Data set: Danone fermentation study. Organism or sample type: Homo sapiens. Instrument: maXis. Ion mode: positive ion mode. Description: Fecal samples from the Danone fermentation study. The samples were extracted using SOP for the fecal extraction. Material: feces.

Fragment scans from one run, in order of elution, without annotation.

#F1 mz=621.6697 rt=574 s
#M/Z,I(rel) (%)
81.061,31
99.117,30
117.136,72
157.185,44
175.200,47
186.195,46
228.905,35
244.263,45
247.922,100
267.279,39
273.291,60
305.990,27
331.343,32
380.394,36
389.400,54
409.415,28
409.919,36
438.459,48
447.462,45
467.489,31
467.982,35
496.522,33
505.529,61
563.593,44
618.979,30
619.309,47
619.603,56
619.680,42

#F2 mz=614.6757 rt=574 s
#M/Z,I(rel) (%)
81.063,50
87.078,35
108.128,85
117.136,100
137.159,49
157.179,22
166.196,19
175.200,98
186.197,58
195.224,27
204.224,14
214.220,22
215.238,27
233.263,52
244.259,25
255.250,17
273.288,33
313.321,15
389.399,21
447.465,18
456.493,24
505.519,19
506.529,27
563.588,44
611.622,43
612.135,40
612.638,29
613.135,18

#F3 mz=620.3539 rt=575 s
#M/Z,I(rel) (%)
81.063,78
117.137,83
157.163,23
175.199,47
186.194,48
215.227,38
233.267,57
244.256,27
247.925,54
248.261,39
262.299,23
267.281,48
273.292,62
313.314,35
331.334,22
351.362,38
380.392,48
389.403,35
409.423,24
438.453,79
447.463,100
467.494,29
487.507,28
496.517,27
505.525,55
525.546,23
563.589,61
618.146,33

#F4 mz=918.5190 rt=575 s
#M/Z,I(rel) (%)
87.078,31
99.118,32
101.135,37
115.120,25
117.136,83
157.178,22
159.198,21
175.200,39
186.195,29
215.229,27
233.264,37
244.259,35
273.291,48
273.794,21
302.324,38
302.827,21
331.351,29
360.389,22
389.400,30
447.465,38
505.530,39
563.597,38
621.655,57
679.720,61
737.787,47
795.843,36
853.911,25
916.971,100

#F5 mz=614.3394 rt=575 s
#M/Z,I(rel) (%)
81.062,35
99.117,35
101.134,19
108.128,88
115.118,53
117.135,95
137.160,38
157.162,19
157.181,27
166.190,35
175.199,100
176.205,31
186.197,19
195.223,51
195.881,44
215.232,34
224.255,19
233.265,53
273.289,30
291.328,22
337.233,19
389.396,25
427.453,20
447.463,31
505.538,29
611.618,43
612.122,52
612.659,30

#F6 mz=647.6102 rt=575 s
#M/Z,I(rel) (%)
337.232,100
338.236,7
645.735,3
647.610,19

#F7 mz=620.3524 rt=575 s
#M/Z,I(rel) (%)
81.063,70
99.118,81
117.136,91
175.201,74
186.195,100
215.227,57
233.264,53
244.262,53
247.922,61
248.261,33
273.291,51
302.325,34
313.321,32
322.326,47
380.393,61
389.403,79
400.412,30
408.917,29
409.422,65
438.458,41
447.461,58
467.485,42
467.992,35
468.494,30
496.513,31
505.535,32
525.552,25
563.591,41

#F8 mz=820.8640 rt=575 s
#M/Z,I(rel) (%)
99.118,7
117.134,14
157.180,12
186.193,5
206.220,5
215.258,5
264.776,5
293.316,9
303.305,7
337.226,10
344.702,6
643.639,5
762.832,7
764.482,13
764.824,16
765.153,10
765.491,17
797.854,14
798.903,6
816.884,9
817.377,9
817.937,10
818.279,5
818.382,25
818.779,6
818.830,10
818.878,30
820.865,100

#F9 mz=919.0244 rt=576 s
#M/Z,I(rel) (%)
87.076,24
99.118,56
101.135,37
117.135,72
157.182,45
175.200,86
186.193,42
215.228,31
233.263,43
244.259,68
273.289,91
302.324,50
331.357,35
389.398,36
447.463,43
505.527,58
563.587,47
621.656,67
679.719,66
680.718,30
737.785,79
795.848,70
796.841,24
853.911,24
854.909,23
911.981,31
916.970,100
917.470,78

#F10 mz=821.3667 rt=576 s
#M/Z,I(rel) (%)
81.062,9
101.098,5
117.136,5
157.179,10
175.199,10
264.287,6
293.306,15
337.233,7
338.234,7
365.275,9
371.390,5
764.137,7
764.457,11
764.487,13
764.820,37
765.148,20
765.500,10
765.826,7
797.853,12
798.355,7
798.843,6
818.026,6
818.389,66
818.891,37
819.060,6
819.164,7
819.377,14
821.368,100

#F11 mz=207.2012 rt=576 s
#M/Z,I(rel) (%)
83.092,5
124.133,10
148.079,4
148.144,34
150.124,4
165.176,96
166.161,34
167.066,3
207.202,100

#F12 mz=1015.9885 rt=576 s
#M/Z,I(rel) (%)
337.237,3
563.592,3
930.983,4
931.480,11
931.921,4
931.998,63
932.405,4
932.499,100
933.001,62
933.496,21
934.001,8
1011.556,9
1012.047,13
1012.977,4
1013.055,4

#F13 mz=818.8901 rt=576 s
#M/Z,I(rel) (%)
87.078,23
99.123,14
117.136,21
157.052,12
157.180,17
175.191,11
186.200,12
206.219,11
238.284,10
264.286,10
337.239,34
365.276,15
399.461,14
763.793,20
764.505,16
764.815,27
765.166,14
791.829,11
797.861,14
798.359,24
814.850,46
815.348,100
815.870,72
816.369,76
816.879,39
816.939,25
817.369,24
818.898,63

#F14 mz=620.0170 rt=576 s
#M/Z,I(rel) (%)
81.061,75
87.077,25
99.119,43
101.132,29
117.136,100
175.199,40
186.192,49
215.227,25
233.261,24
244.258,52
247.926,49
267.279,84
273.306,31
302.325,38
331.335,30
380.390,48
389.397,96
409.419,42
438.450,25
438.955,24
447.463,57
467.477,36
467.993,24
496.515,43
505.525,48
525.548,37
563.587,49
618.149,25

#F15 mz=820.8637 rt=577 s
#M/Z,I(rel) (%)
99.119,4
101.134,3
115.117,4
157.182,7
158.184,4
175.200,6
206.220,5
293.320,4
337.232,9
365.276,4
764.477,10
764.814,12
765.152,12
797.850,6
798.359,7
799.351,5
816.365,4
816.874,11
816.916,6
817.373,4
817.398,5
817.526,6
817.851,4
817.923,7
818.388,34
818.819,4
818.891,41
820.867,100

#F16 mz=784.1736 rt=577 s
#M/Z,I(rel) (%)
81.062,28
87.079,24
115.121,15
117.136,8
175.200,14
276.966,9
315.324,15
380.386,10
445.404,9
545.572,10
737.786,9
778.265,10
780.817,14
780.864,11
781.195,8
781.500,25
781.838,61
781.930,14
782.169,56
782.512,37
784.176,100

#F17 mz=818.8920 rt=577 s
#M/Z,I(rel) (%)
81.059,12
99.119,14
101.108,13
157.181,64
313.322,16
337.233,29
338.245,17
371.374,22
437.456,13
505.523,16
741.779,16
760.916,14
764.478,68
764.527,14
764.824,29
765.150,20
765.809,19
798.355,27
814.847,25
815.248,18
815.341,89
815.873,80
815.941,13
816.374,100
816.883,52
816.945,14
817.374,20
818.889,45

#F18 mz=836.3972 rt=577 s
#M/Z,I(rel) (%)
81.064,8
99.118,18
115.120,10
117.134,24
173.187,9
204.230,8
233.271,9
273.296,9
295.971,10
325.666,8
337.229,15
371.379,10
429.452,11
465.006,9
467.486,14
467.986,9
496.515,8
554.589,8
583.624,10
584.127,15
783.483,11
783.832,12
784.172,25
784.852,8
833.421,16
833.926,21
834.404,10
836.396,100

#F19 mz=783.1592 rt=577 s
#M/Z,I(rel) (%)
87.078,14
101.135,11
115.120,17
157.184,16
175.197,17
233.261,12
287.291,13
331.342,10
337.240,12
370.060,11
458.498,10
487.517,10
554.581,15
681.732,11
700.237,11
768.172,10
779.765,12
779.810,21
780.185,10
780.877,14
781.501,22
783.157,100

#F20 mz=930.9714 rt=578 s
#M/Z,I(rel) (%)
87.077,10
99.118,9
101.135,7
117.138,12
175.201,7
273.294,9
389.400,8
447.463,10
505.529,11
563.594,14
621.658,11
679.720,18
737.787,16
738.786,7
795.848,10
796.847,7
853.912,10
854.919,7
907.960,8
908.472,8
911.999,7
922.009,7
927.039,7
927.544,10
928.040,6
928.497,26
928.998,29
930.979,100

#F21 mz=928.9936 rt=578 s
#M/Z,I(rel) (%)
81.062,23
87.078,47
99.118,33
115.118,23
117.134,37
175.200,39
302.323,31
331.333,26
389.400,40
447.462,43
448.475,27
505.526,48
563.590,86
621.653,73
679.717,72
680.739,34
737.783,73
738.784,44
795.844,56
796.846,22
853.912,47
854.919,41
907.963,30
908.469,30
911.970,41
921.518,24
927.053,41
928.997,100

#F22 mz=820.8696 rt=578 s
#M/Z,I(rel) (%)
99.118,12
115.119,4
117.134,5
157.189,9
159.197,5
175.196,4
206.217,7
264.277,4
291.325,5
313.315,4
337.233,10
429.447,4
621.602,4
764.133,3
764.488,8
764.816,12
765.155,7
765.499,6
765.806,5
797.855,7
798.358,11
816.870,7
817.117,4
817.371,6
818.387,13
818.895,24
818.998,4
820.865,100

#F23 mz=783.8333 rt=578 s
#M/Z,I(rel) (%)
87.076,13
101.134,7
117.138,10
166.195,8
175.204,9
215.242,6
233.263,8
316.324,5
345.028,8
381.396,5
402.760,6
447.463,6
496.539,5
497.020,5
525.568,5
553.585,5
621.654,6
670.757,5
738.784,10
776.850,5
780.537,5
780.828,6
781.501,9
781.845,18
782.174,26
783.834,100

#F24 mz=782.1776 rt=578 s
#M/Z,I(rel) (%)
81.059,38
87.078,75
99.117,63
101.112,29
157.188,40
175.202,29
186.196,38
206.219,29
233.266,27
300.196,27
362.737,36
486.545,26
495.511,26
584.128,31
621.656,28
679.712,27
719.741,30
777.862,45
778.810,37
778.845,43
779.825,37
782.178,100

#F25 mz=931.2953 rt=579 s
#M/Z,I(rel) (%)
87.061,9
115.096,3
117.111,4
302.266,3
337.161,4
389.339,3
447.383,5
505.432,8
563.483,11
621.536,9
679.595,9
737.646,9
738.647,3
795.698,6
796.706,5
853.743,4
907.789,5
908.288,5
908.798,6
911.798,4
920.838,3
921.829,3
927.367,6
928.314,32
928.820,35
929.343,73
929.714,4
931.298,100

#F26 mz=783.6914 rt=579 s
#M/Z,I(rel) (%)
87.060,20
124.110,6
157.148,5
200.158,9
215.201,7
233.224,7
325.283,8
380.823,8
417.358,5
438.375,4
445.314,5
447.379,6
467.393,11
487.417,6
496.425,6
612.537,7
621.546,5
737.661,8
780.180,5
780.366,6
781.336,8
781.686,23
781.757,6
782.043,24
783.688,100

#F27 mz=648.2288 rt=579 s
#M/Z,I(rel) (%)
337.169,100
338.172,10
646.545,5
646.609,3
648.229,31

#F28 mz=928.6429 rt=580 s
#M/Z,I(rel) (%)
81.032,17
87.044,95
99.080,32
101.094,14
115.077,22
117.091,19
203.126,18
244.167,20
359.204,16
389.253,19
390.247,15
447.296,42
505.338,29
563.372,37
621.418,47
679.471,27
737.507,55
795.547,40
796.545,19
853.603,16
907.626,65
908.122,58
908.622,15
909.119,21
925.648,22
926.162,28
926.688,27
928.647,100

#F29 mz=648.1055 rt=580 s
#M/Z,I(rel) (%)
115.075,3
117.093,7
186.120,4
247.833,3
337.105,100
338.111,9
448.293,3
645.496,6
646.413,3
648.108,50

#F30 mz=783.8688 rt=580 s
#M/Z,I(rel) (%)
87.045,15
99.080,6
117.090,9
124.089,5
159.138,4
175.133,4
203.128,5
233.176,4
258.164,4
305.871,3
331.212,7
337.112,4
445.229,4
447.289,4
496.327,5
505.334,4
641.422,3
767.858,4
780.222,7
780.516,3
780.576,4
781.049,3
781.203,6
781.538,16
781.883,21
782.217,20
783.872,100

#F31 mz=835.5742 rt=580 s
#M/Z,I(rel) (%)
87.042,5
99.082,6
115.074,4
117.093,10
133.088,4
157.125,8
159.139,6
175.133,7
186.125,9
206.140,7
292.875,4
331.893,4
337.105,10
371.240,5
380.240,5
438.282,5
496.829,6
680.469,5
706.785,6
782.859,12
783.194,12
783.537,4
783.886,6
795.535,4
831.671,4
833.103,22
833.608,15
835.574,100

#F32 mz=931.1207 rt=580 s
#M/Z,I(rel) (%)
87.045,10
117.092,3
157.126,2
175.134,2
203.130,3
389.242,2
561.362,2
563.380,2
621.414,3
679.460,3
680.462,1
737.496,3
853.589,2
878.591,2
879.097,1
907.622,5
908.114,6
908.621,5
909.117,2
909.616,2
911.631,2
921.158,2
926.670,3
927.173,2
928.142,27
928.642,28
929.159,32
931.120,100

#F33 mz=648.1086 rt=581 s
#M/Z,I(rel) (%)
99.084,3
175.130,4
186.126,5
244.168,3
337.052,3
337.105,100
338.108,8
646.455,5
648.109,41

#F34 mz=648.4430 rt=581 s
#M/Z,I(rel) (%)
117.091,5
175.133,4
186.124,4
233.175,4
247.831,3
267.182,3
305.871,4
337.104,100
338.109,15
646.456,3
646.783,4
648.443,82

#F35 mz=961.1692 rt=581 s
#M/Z,I(rel) (%)
81.031,3
87.045,3
99.082,2
117.089,3
157.103,2
175.138,3
233.176,2
505.336,3
563.375,2
621.417,3
679.453,2
737.505,4
795.541,4
796.546,2
908.976,2
930.629,2
931.125,2
932.640,2
956.710,2
957.177,3
957.654,4
957.714,4
958.092,2
958.192,19
958.688,12
959.191,10
959.649,31
961.168,100

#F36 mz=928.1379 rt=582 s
#M/Z,I(rel) (%)
87.044,54
101.095,10
157.124,11
233.177,11
313.198,8
389.250,11
390.278,8
447.293,8
475.285,7
533.335,7
563.377,7
621.425,8
622.417,8
679.456,8
680.472,8
737.505,23
765.498,7
795.540,8
853.583,8
907.617,33
908.122,28
908.620,35
909.133,13
924.108,7
924.643,8
925.670,15
926.165,24
928.139,100

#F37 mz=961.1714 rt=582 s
#M/Z,I(rel) (%)
99.080,1
117.090,3
175.133,3
233.173,2
244.170,1
272.187,1
447.282,1
563.375,2
621.431,2
679.463,2
736.490,1
737.507,1
795.543,2
796.554,1
853.589,1
932.139,1
950.164,1
957.181,3
957.307,1
957.666,3
957.933,1
958.189,17
958.691,19
959.184,9
959.489,1
959.585,3
959.667,24
961.168,100

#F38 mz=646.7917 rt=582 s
#M/Z,I(rel) (%)
81.030,5
101.095,5
115.076,5
117.091,10
175.134,5
215.144,9
228.813,4
267.179,9
273.189,5
305.875,5
313.198,7
331.224,7
337.104,100
338.110,8
344.898,5
371.250,4
389.249,7
409.259,9
438.286,5
438.799,5
447.302,6
467.309,5
505.334,5
563.374,8
621.418,8
632.424,4
644.106,4

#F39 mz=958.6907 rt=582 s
#M/Z,I(rel) (%)
115.078,9
117.090,21
157.120,10
233.177,18
337.106,12
371.234,8
389.251,15
447.290,18
505.334,11
506.336,9
563.385,22
564.377,9
621.422,26
622.432,8
679.466,20
737.502,16
738.513,13
795.553,8
796.545,16
853.599,9
909.626,8
911.620,12
949.672,8
955.640,12
955.700,13
956.224,15
957.168,23
958.691,100

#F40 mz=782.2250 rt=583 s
#M/Z,I(rel) (%)
81.030,16
87.043,55
99.082,14
117.090,40
157.122,23
200.122,22
233.173,29
306.203,15
325.217,23
351.229,15
438.289,24
438.802,14
441.317,14
467.318,22
525.344,16
554.364,17
561.362,17
563.375,20
737.509,26
778.531,20
779.522,33
780.228,16
780.530,18
782.224,100

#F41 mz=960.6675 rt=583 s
#M/Z,I(rel) (%)
99.080,2
115.076,2
117.090,2
175.136,1
197.112,1
244.166,1
337.105,1
389.250,2
447.294,2
505.335,2
561.364,1
563.374,1
621.412,1
622.430,1
679.464,1
737.503,1
795.542,2
796.535,1
854.611,1
873.587,1
911.642,1
912.624,1
957.180,3
957.691,4
957.994,1
958.192,18
958.692,19
960.665,100

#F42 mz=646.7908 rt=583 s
#M/Z,I(rel) (%)
81.031,10
99.079,7
117.091,21
175.137,8
186.122,6
215.144,14
233.173,6
244.164,7
247.834,11
267.179,6
273.184,7
302.205,7
305.873,5
313.197,6
337.105,100
344.905,5
380.245,8
389.257,7
409.268,6
447.292,12
496.328,6
496.827,6
505.335,8
563.370,9
621.426,9
641.127,7
646.787,12

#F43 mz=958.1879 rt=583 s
#M/Z,I(rel) (%)
81.029,6
87.044,10
99.079,10
101.097,7
115.075,12
117.093,20
175.136,13
313.192,7
389.251,11
447.295,15
505.333,13
563.383,12
621.421,11
679.459,15
680.474,11
737.509,20
738.519,9
795.541,26
853.584,16
854.608,7
873.099,6
874.121,6
893.625,7
911.626,6
912.638,9
955.693,18
956.213,15
958.189,100

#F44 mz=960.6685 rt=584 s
#M/Z,I(rel) (%)
117.092,2
157.119,1
175.133,1
273.187,1
337.107,1
360.248,1
389.254,1
503.316,1
505.336,2
563.377,1
619.403,1
621.421,1
622.424,1
679.466,3
680.458,1
737.509,2
738.508,1
795.545,1
796.549,1
853.586,1
872.584,1
912.647,1
957.197,2
957.587,1
957.685,2
958.190,20
958.693,24
960.669,100

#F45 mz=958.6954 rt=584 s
#M/Z,I(rel) (%)
81.030,9
99.080,7
101.095,6
117.091,14
175.132,15
233.172,7
313.200,7
337.107,10
389.252,20
445.276,7
447.298,12
503.321,7
505.334,23
563.378,13
621.416,19
622.432,7
679.457,23
680.465,8
737.503,12
738.499,7
795.548,15
853.587,26
854.589,10
911.630,11
955.715,8
956.218,7
957.188,8
958.695,100

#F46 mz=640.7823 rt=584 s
#M/Z,I(rel) (%)
81.030,41
115.076,21
117.090,68
175.133,20
186.124,31
215.143,27
233.174,62
244.165,32
247.833,50
267.180,37
273.189,33
305.870,31
325.199,55
337.106,39
380.253,33
389.250,32
409.269,31
438.289,32
447.291,44
467.309,27
505.338,45
545.366,21
563.377,27
621.419,27
638.098,92
638.430,100
638.764,79
639.106,66

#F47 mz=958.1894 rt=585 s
#M/Z,I(rel) (%)
87.043,10
117.089,19
175.135,9
233.174,8
313.200,9
331.207,8
389.251,19
447.296,15
448.304,8
505.334,19
563.373,29
621.415,22
622.421,10
677.443,8
679.460,23
680.475,12
737.500,35
738.507,15
795.544,33
796.542,13
853.585,27
854.593,8
911.634,16
950.189,8
950.692,7
955.711,12
956.217,16
958.195,100

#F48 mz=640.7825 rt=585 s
#M/Z,I(rel) (%)
81.030,38
99.078,30
117.091,100
157.120,20
175.131,51
186.124,36
215.146,29
233.176,21
234.181,25
247.831,96
267.174,46
273.189,27
302.210,23
331.216,31
337.107,32
371.242,23
380.251,32
389.252,45
409.267,21
438.288,44
447.295,46
448.297,23
496.337,24
505.337,36
554.366,20
574.399,21
638.096,93
638.431,65

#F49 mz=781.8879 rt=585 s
#M/Z,I(rel) (%)
81.033,24
87.043,42
99.081,28
117.090,44
215.150,19
233.176,18
287.192,30
313.198,19
344.901,28
438.287,38
447.295,14
467.310,15
525.362,20
563.382,17
583.392,25
679.468,19
737.500,34
776.565,24
779.500,20
780.236,24
781.887,100

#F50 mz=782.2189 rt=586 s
#M/Z,I(rel) (%)
87.043,38
115.076,19
117.091,38
215.147,26
233.174,23
286.859,21
351.229,21
409.262,42
429.288,25
438.291,21
447.295,33
467.307,29
525.347,21
525.858,21
526.369,21
554.354,23
583.391,24
583.894,26
621.417,42
775.231,22
779.525,67
780.503,20
782.220,100

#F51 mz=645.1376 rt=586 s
#M/Z,I(rel) (%)
99.082,53
115.075,32
117.090,100
157.120,50
175.133,49
186.125,66
215.143,55
233.174,38
247.828,57
248.163,43
267.176,84
273.190,33
305.874,41
325.218,43
331.211,52
363.912,38
380.248,59
389.250,62
409.267,53
409.768,31
438.288,58
447.292,74
496.334,70
505.337,76
563.377,59
564.386,32
621.419,39
641.446,32
